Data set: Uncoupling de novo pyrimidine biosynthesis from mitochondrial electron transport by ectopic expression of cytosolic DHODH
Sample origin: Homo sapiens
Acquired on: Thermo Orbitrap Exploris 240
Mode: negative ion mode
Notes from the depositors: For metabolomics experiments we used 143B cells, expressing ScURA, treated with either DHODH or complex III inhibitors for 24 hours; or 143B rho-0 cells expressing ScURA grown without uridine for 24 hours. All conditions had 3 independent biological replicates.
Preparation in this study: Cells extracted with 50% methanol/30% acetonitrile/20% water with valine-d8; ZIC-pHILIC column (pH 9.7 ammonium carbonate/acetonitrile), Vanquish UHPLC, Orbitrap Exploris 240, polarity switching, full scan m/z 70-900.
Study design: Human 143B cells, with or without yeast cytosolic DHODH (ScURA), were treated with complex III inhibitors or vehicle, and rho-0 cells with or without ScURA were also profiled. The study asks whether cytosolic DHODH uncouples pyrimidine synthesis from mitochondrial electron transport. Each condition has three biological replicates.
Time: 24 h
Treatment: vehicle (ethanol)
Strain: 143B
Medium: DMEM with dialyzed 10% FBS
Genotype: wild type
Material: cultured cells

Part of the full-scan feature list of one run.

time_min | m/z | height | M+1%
14.54 | 72.755 | 5.5e5 | -
14.54 | 82.975 | 5.0e5 | -
14.54 | 523.858 | 4.0e5 | -
14.54 | 186.972 | 3.9e5 | -
14.55 | 661.448 | 1.8e6 | -
14.55 | 838.724 | 1.6e6 | -
14.55 | 378.885 | 1.5e6 | -
14.55 | 754.750 | 1.3e6 | -
14.55 | 483.866 | 1.2e6 | -
14.55 | 768.082 | 1.2e6 | -
14.55 | 697.105 | 1.2e6 | -
14.55 | 303.909 | 1.1e6 | -
14.55 | 369.385 | 9.1e5 | -
14.55 | 663.806 | 8.6e5 | -
14.55 | 814.737 | 8.6e5 | -
14.55 | 800.770 | 7.8e5 | -
14.55 | 402.371 | 7.1e5 | -
14.55 | 83.724 | 6.5e5 | -
14.55 | 579.795 | 5.5e5 | -
14.55 | 91.971 | 5.0e5 | -
14.55 | 208.954 | 4.5e5 | -
14.55 | 242.945 | 3.5e5 | -
14.57 | 864.717 | 1.9e6 | -
14.57 | 833.743 | 1.4e6 | -
14.57 | 810.070 | 1.3e6 | -
14.57 | 727.779 | 1.3e6 | -
14.57 | 296.908 | 1.2e6 | -
14.57 | 82.085 | 1.1e6 | -
14.57 | 692.781 | 1.1e6 | -
14.57 | 161.976 | 1.1e6 | -
14.57 | 750.262 | 8.2e5 | -
14.57 | 898.204 | 6.7e5 | -
14.57 | 588.797 | 6.3e5 | -
14.57 | 312.908 | 5.3e5 | -
14.58 | 897.702 | 2.0e6 | -
14.58 | 739.428 | 2.0e6 | -
14.58 | 845.222 | 1.8e6 | -
14.58 | 803.244 | 1.0e6 | -
14.58 | 790.405 | 8.7e5 | -
14.58 | 153.200 | 4.0e5 | -
